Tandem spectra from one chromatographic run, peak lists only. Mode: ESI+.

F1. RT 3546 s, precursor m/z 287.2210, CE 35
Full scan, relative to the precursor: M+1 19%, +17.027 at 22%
	(124.9452 17)
	(174.8741 40)
	(215.0851 15)
	(240.8734 19)
	(243.0699 10)
	(245.2845 11)
	(251.1262 20)
	(255.1516 19)
	(257.1880 11)
	(269.2187 100)

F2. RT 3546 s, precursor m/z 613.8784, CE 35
	(251.0251 75)
	(285.1785 54)
	(372.4369 47)
	(426.1049 65)
	(493.3806 43)
	(553.3470 46)
	(555.5325 65)
	(556.5566 100)
	(562.5574 44)
	(596.0961 68)

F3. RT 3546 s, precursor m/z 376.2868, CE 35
	(169.0373 16)
	(215.1516 10)
	(292.8226 12)
	(313.0775 10)
	(327.1852 11)
	(335.1312 23)
	(340.4165 20)
	(341.2921 36)
	(358.3896 100)
	(359.1891 60)

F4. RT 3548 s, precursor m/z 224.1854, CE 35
	(97.9423 2)
	(154.1220 1)
	(165.0599 1)
	(177.9966 2)
	(182.9348 96)
	(200.9164 7)
	(207.0034 100)
	(208.0819 28)

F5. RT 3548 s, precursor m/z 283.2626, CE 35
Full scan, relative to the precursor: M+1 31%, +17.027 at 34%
	(95.0079 24)
	(107.0224 11)
	(108.9924 22)
	(123.0295 9)
	(135.1046 15)
	(137.0919 10)
	(149.0415 12)
	(209.1094 11)
	(265.1166 100)
	(267.0036 13)

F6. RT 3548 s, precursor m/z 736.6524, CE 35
	(358.2987 25)
	(458.3142 24)
	(645.6517 21)
	(652.1541 18)
	(658.2785 40)
	(663.0435 31)
	(690.1039 19)
	(706.6437 47)
	(717.8243 84)
	(719.0848 100)

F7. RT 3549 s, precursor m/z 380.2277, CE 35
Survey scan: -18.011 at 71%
	(123.0984 18)
	(223.0409 14)
	(292.0303 15)
	(321.3336 20)
	(334.3172 13)
	(344.2032 19)
	(352.6720 11)
	(362.2067 100)
	(363.1676 16)
	(372.3708 19)

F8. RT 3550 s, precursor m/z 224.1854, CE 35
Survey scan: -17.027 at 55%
	(97.9976 2)
	(178.1283 3)
	(180.0611 2)
	(182.8063 100)
	(196.2025 1)
	(200.7883 5)
	(207.0156 98)
	(208.0302 36)
	(209.8675 2)

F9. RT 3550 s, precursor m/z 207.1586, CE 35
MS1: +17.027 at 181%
	(88.9338 17)
	(132.9983 51)
	(136.9926 2)
	(145.0636 33)
	(147.1408 2)
	(149.1050 2)
	(151.0389 100)
	(179.1929 2)
	(189.1254 10)
	(190.8901 6)

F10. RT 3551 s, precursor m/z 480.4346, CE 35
	(139.0159 23)
	(184.9356 32)
	(341.3599 43)
	(393.2559 59)
	(422.3614 25)
	(423.3584 27)
	(438.6690 36)
	(439.2900 24)
	(462.1203 100)
	(463.2769 79)

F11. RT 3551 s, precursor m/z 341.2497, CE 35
	(108.9894 3)
	(121.0049 3)
	(134.9591 4)
	(163.1517 2)
	(208.7953 3)
	(245.1631 3)
	(247.2654 6)
	(282.9554 4)
	(305.2166 6)
	(323.3221 100)

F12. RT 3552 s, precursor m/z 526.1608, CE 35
	(281.1159 24)
	(316.8314 15)
	(338.4202 20)
	(438.2264 46)
	(465.4454 32)
	(485.0284 29)
	(502.8459 61)
	(507.3905 22)
	(508.3828 45)
	(509.3833 100)

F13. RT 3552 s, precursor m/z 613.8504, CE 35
	(309.1773 63)
	(367.1929 39)
	(407.4266 40)
	(495.7252 28)
	(526.0305 57)
	(537.4644 29)
	(538.7457 70)
	(562.2351 33)
	(588.8611 33)
	(595.3169 100)

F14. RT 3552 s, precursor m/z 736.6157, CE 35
	(565.2950 50)
	(606.4921 38)
	(614.3845 72)
	(649.6954 75)
	(679.1716 55)
	(689.5484 29)
	(690.7397 27)
	(693.2986 42)
	(699.9728 41)
	(718.5198 100)

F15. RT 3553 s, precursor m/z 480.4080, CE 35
	(178.9600 35)
	(207.1427 18)
	(327.1219 22)
	(420.2776 22)
	(423.3049 28)
	(434.3054 17)
	(438.9547 17)
	(444.3854 54)
	(462.2206 100)
	(463.2038 20)

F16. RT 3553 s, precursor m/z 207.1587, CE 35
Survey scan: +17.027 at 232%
	(89.0024 22)
	(100.9694 4)
	(107.0104 2)
	(133.0306 46)
	(145.0416 33)
	(148.9413 3)
	(151.0350 100)
	(165.0209 2)
	(189.0912 9)
	(190.9039 4)

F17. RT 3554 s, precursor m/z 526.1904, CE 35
	(288.8480 44)
	(307.2018 19)
	(346.4036 21)
	(388.1368 21)
	(437.9958 30)
	(439.1027 21)
	(466.1831 35)
	(480.3734 19)
	(508.4825 100)
	(509.3813 23)

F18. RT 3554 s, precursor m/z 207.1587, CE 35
	(88.9941 20)
	(101.0301 2)
	(107.0060 2)
	(133.0549 50)
	(145.0807 35)
	(151.0676 100)
	(165.1908 2)
	(179.1586 2)
	(189.0267 10)
	(191.0140 3)

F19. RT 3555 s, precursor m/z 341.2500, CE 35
	(109.0308 4)
	(121.0440 3)
	(147.0225 3)
	(175.0238 3)
	(182.8380 3)
	(202.9758 3)
	(267.1498 4)
	(295.1452 4)
	(305.2230 5)
	(323.3298 100)

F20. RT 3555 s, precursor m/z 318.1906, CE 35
	(96.9373 4)
	(136.9872 5)
	(168.9706 10)
	(182.9690 5)
	(242.7286 4)
	(282.3235 5)
	(283.1558 9)
	(287.1017 6)
	(300.1831 20)
	(300.9982 100)

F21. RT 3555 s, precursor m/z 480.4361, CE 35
	(181.1657 20)
	(340.2990 16)
	(365.1196 17)
	(392.1925 21)
	(407.1100 16)
	(421.2007 40)
	(444.4794 42)
	(445.1311 25)
	(462.3130 100)
	(463.3123 19)

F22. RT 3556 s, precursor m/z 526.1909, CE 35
	(251.1922 34)
	(278.1323 34)
	(331.3275 26)
	(339.2563 41)
	(353.1824 26)
	(480.1166 100)
	(482.6628 40)
	(484.7776 26)
	(491.1950 45)
	(507.9759 62)

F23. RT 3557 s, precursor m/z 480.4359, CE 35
	(141.0264 25)
	(186.9284 31)
	(236.2063 24)
	(334.0301 30)
	(421.6513 100)
	(434.4868 45)
	(444.5056 75)
	(458.4167 58)
	(462.1033 93)
	(463.0616 43)

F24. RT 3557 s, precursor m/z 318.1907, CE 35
	(96.9903 6)
	(123.0615 7)
	(169.0915 7)
	(183.0515 8)
	(240.9442 7)
	(243.0489 6)
	(254.9878 10)
	(283.3454 10)
	(300.2368 44)
	(301.0884 100)

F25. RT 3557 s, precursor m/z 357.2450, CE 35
	(138.9742 3)
	(158.1356 2)
	(245.2217 3)
	(257.2419 2)
	(269.1710 3)
	(283.1347 3)
	(315.7579 5)
	(321.2893 11)
	(339.2165 100)
	(340.0948 3)

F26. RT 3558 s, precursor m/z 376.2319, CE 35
	(313.2700 11)
	(326.8094 24)
	(334.7385 19)
	(340.0082 15)
	(341.0174 31)
	(344.9902 10)
	(350.0024 16)
	(357.6537 11)
	(358.3034 100)
	(359.0530 58)

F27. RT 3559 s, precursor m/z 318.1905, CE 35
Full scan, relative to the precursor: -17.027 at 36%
	(96.9492 11)
	(108.9814 9)
	(127.0305 6)
	(155.0207 8)
	(169.0763 13)
	(183.0150 23)
	(241.0228 7)
	(273.0281 10)
	(282.9250 27)
	(301.1548 100)

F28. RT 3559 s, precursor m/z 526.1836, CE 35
	(178.1357 27)
	(314.1411 18)
	(315.3283 33)
	(422.3427 29)
	(452.1981 24)
	(469.6728 24)
	(480.3652 29)
	(490.1171 38)
	(507.4954 100)
	(508.3143 78)

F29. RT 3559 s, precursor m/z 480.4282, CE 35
	(136.8461 55)
	(297.2652 40)
	(356.9006 53)
	(392.4621 62)
	(422.1915 73)
	(434.5201 72)
	(435.2427 34)
	(462.1725 100)
	(463.1701 82)
	(468.8208 96)

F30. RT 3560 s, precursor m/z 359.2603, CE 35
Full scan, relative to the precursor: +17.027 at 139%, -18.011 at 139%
	(104.9936 5)
	(179.1520 4)
	(197.1276 6)
	(213.0794 4)
	(242.2303 4)
	(274.1755 4)
	(298.2950 5)
	(323.2177 28)
	(341.2126 100)
	(341.9866 5)

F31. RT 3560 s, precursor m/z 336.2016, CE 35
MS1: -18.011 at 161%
	(123.0323 22)
	(169.0488 14)
	(196.1855 13)
	(251.2123 22)
	(278.1510 14)
	(295.1329 9)
	(299.9983 19)
	(300.9524 10)
	(318.0669 100)
	(319.0305 45)

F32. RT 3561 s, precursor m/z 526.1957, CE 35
	(236.9209 27)
	(254.0340 25)
	(284.0168 34)
	(322.0936 49)
	(337.2858 30)
	(426.4084 23)
	(438.2795 22)
	(493.9816 21)
	(507.9672 100)
	(509.0953 100)

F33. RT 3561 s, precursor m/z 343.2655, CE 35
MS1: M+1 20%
	(137.0395 1)
	(173.0867 1)
	(301.7379 1)
	(307.3195 4)
	(325.1822 100)
	(325.9933 2)

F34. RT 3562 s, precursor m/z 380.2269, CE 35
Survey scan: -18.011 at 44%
	(225.2509 7)
	(303.0825 10)
	(321.1798 9)
	(334.0766 9)
	(336.8585 8)
	(338.9594 13)
	(344.1278 11)
	(352.1358 15)
	(362.2237 100)
	(363.4041 25)

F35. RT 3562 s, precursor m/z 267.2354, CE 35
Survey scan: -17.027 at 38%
	(94.9621 13)
	(122.8918 30)
	(178.9823 14)
	(209.1834 86)
	(221.1013 16)
	(231.0942 27)
	(235.0720 15)
	(249.0329 100)
	(250.1812 18)
	(250.9753 31)

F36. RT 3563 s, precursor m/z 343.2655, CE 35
	(123.0343 2)
	(130.9114 1)
	(185.1536 1)
	(247.1670 1)
	(255.2349 3)
	(269.1706 2)
	(273.1929 1)
	(297.2094 1)
	(307.2752 5)
	(325.2062 100)

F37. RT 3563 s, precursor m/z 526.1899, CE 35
	(171.0873 19)
	(175.1082 18)
	(280.3270 34)
	(322.2047 21)
	(415.4197 26)
	(424.4351 43)
	(479.9954 72)
	(482.2369 44)
	(508.1656 100)
	(509.3374 51)

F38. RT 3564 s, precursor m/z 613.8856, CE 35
	(355.9713 39)
	(385.2915 55)
	(424.8109 49)
	(439.3025 38)
	(471.2721 36)
	(484.0557 44)
	(499.7926 39)
	(553.4540 36)
	(595.8249 60)
	(596.6411 100)

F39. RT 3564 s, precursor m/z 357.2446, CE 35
	(177.0202 2)
	(199.2139 3)
	(245.2340 2)
	(259.1301 3)
	(263.3323 3)
	(283.0681 3)
	(315.8796 5)
	(321.2586 13)
	(339.2726 100)
	(348.8290 2)

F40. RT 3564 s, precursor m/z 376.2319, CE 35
	(149.0800 14)
	(240.9331 18)
	(255.1893 20)
	(299.2785 17)
	(313.1311 30)
	(334.8922 27)
	(341.1413 43)
	(348.2356 16)
	(358.1978 77)
	(359.1350 100)

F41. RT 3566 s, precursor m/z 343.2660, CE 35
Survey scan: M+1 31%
	(111.0432 1)
	(229.1401 1)
	(255.0811 2)
	(283.1980 1)
	(297.0016 2)
	(301.1769 1)
	(302.1071 1)
	(307.2457 4)
	(325.2376 100)
	(334.1209 1)

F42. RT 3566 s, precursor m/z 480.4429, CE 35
	(155.0756 28)
	(325.3461 30)
	(347.3938 29)
	(366.4238 28)
	(373.3171 24)
	(375.9687 23)
	(382.7765 64)
	(423.2757 33)
	(462.2040 100)
	(462.9162 46)

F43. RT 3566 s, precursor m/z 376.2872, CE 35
	(229.9410 9)
	(317.3647 11)
	(326.9337 16)
	(329.8942 8)
	(331.1531 19)
	(334.3392 9)
	(335.0037 13)
	(341.0380 50)
	(358.3616 100)
	(359.2134 21)

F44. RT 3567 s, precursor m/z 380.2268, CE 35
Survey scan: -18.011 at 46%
	(169.2030 17)
	(201.1213 19)
	(266.1557 30)
	(302.9944 12)
	(323.2905 12)
	(324.9872 12)
	(339.0022 27)
	(361.6933 45)
	(362.4273 100)
	(363.3313 23)

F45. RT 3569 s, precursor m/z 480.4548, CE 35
	(161.0138 23)
	(179.8146 39)
	(293.2638 22)
	(295.3039 33)
	(429.0525 22)
	(438.8563 29)
	(444.9331 37)
	(462.4370 100)
	(463.4027 46)
	(464.7129 24)

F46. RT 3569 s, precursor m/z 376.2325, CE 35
	(206.0710 14)
	(272.7646 11)
	(316.2009 11)
	(332.0923 12)
	(335.0816 14)
	(340.1935 17)
	(341.2056 43)
	(357.0649 16)
	(358.2434 100)
	(359.0246 52)

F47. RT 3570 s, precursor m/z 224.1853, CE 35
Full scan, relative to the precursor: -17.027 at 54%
	(98.0326 2)
	(165.1370 2)
	(178.0670 4)
	(182.9579 95)
	(200.8078 5)
	(207.0677 100)
	(208.0966 31)
	(209.9345 3)

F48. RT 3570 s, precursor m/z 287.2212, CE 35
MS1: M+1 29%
	(161.1145 11)
	(174.9671 35)
	(189.8317 14)
	(199.0627 14)
	(223.0708 8)
	(225.1017 31)
	(231.0341 13)
	(255.1916 31)
	(269.1756 100)
	(270.0580 12)

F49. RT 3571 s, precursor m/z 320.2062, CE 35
	(113.0053 17)
	(195.1583 25)
	(227.1943 14)
	(243.1908 14)
	(271.2065 24)
	(278.9703 27)
	(284.3523 24)
	(285.0519 49)
	(302.1903 100)
	(303.0190 65)

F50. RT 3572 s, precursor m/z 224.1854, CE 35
	(98.0152 2)
	(178.0710 4)
	(180.1039 2)
	(182.8937 95)
	(196.0852 1)
	(200.7947 5)
	(206.1039 4)
	(207.1338 100)
	(208.0410 29)
	(210.0593 4)

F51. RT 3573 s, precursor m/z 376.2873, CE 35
	(223.0750 17)
	(303.2927 16)
	(313.0948 29)
	(318.9567 18)
	(327.0490 25)
	(330.1659 17)
	(334.7620 23)
	(340.8137 59)
	(358.2339 89)
	(359.0403 100)

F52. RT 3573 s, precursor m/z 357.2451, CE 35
	(173.0211 2)
	(183.2116 2)
	(213.1823 2)
	(245.2798 4)
	(284.9458 2)
	(297.1254 3)
	(303.2501 3)
	(315.7477 4)
	(321.3638 8)
	(339.1799 100)

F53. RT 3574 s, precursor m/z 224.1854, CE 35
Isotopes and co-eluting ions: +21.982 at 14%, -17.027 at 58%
	(165.1197 1)
	(177.9303 4)
	(179.9788 2)
	(182.9406 89)
	(192.8078 1)
	(200.9050 5)
	(206.1792 7)
	(207.0696 100)
	(208.0741 30)
	(210.0911 3)

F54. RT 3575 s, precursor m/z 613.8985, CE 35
	(182.8860 28)
	(222.9817 46)
	(294.7458 35)
	(339.2267 41)
	(480.3878 34)
	(499.2187 30)
	(514.0012 32)
	(533.8017 63)
	(553.5166 100)
	(595.3815 85)

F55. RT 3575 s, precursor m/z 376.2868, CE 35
	(136.9045 15)
	(141.1485 12)
	(177.0744 15)
	(317.1070 14)
	(334.9211 24)
	(340.1375 12)
	(341.1091 44)
	(345.3133 18)
	(358.2319 100)
	(359.1257 56)

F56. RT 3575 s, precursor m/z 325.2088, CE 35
	(209.1507 2)
	(213.1411 3)
	(267.1949 4)
	(268.2083 53)
	(269.1750 100)
	(279.0008 2)
	(284.0190 2)
	(290.2473 2)
	(307.1232 16)
	(308.2798 2)

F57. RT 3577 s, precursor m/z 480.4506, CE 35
	(393.2520 29)
	(407.0852 47)
	(417.8353 48)
	(420.3784 63)
	(423.2452 49)
	(434.7073 55)
	(461.9536 51)
	(462.7799 100)
	(463.5158 62)
	(471.6583 39)

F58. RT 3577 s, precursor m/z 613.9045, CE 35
	(345.0673 30)
	(365.2852 36)
	(439.2122 42)
	(466.2875 30)
	(483.3306 63)
	(551.3698 32)
	(553.3219 38)
	(564.5499 27)
	(568.7967 33)
	(596.0683 100)

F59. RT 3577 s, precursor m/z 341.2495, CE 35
	(121.1418 2)
	(135.0794 4)
	(147.1598 2)
	(181.1375 2)
	(197.1540 3)
	(209.1031 4)
	(215.1269 2)
	(252.8480 2)
	(295.0423 2)
	(323.2286 100)

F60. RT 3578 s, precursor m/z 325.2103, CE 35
	(209.1452 2)
	(212.1500 2)
	(213.1381 2)
	(237.0531 2)
	(267.1572 8)
	(268.0967 43)
	(269.1162 100)
	(279.0882 2)
	(283.1494 2)
	(307.2254 15)

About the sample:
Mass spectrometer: LTQ-FT (Thermo Fisher Scientific)
This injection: blank injection
Study: LC-MS analysis of parsley
Repository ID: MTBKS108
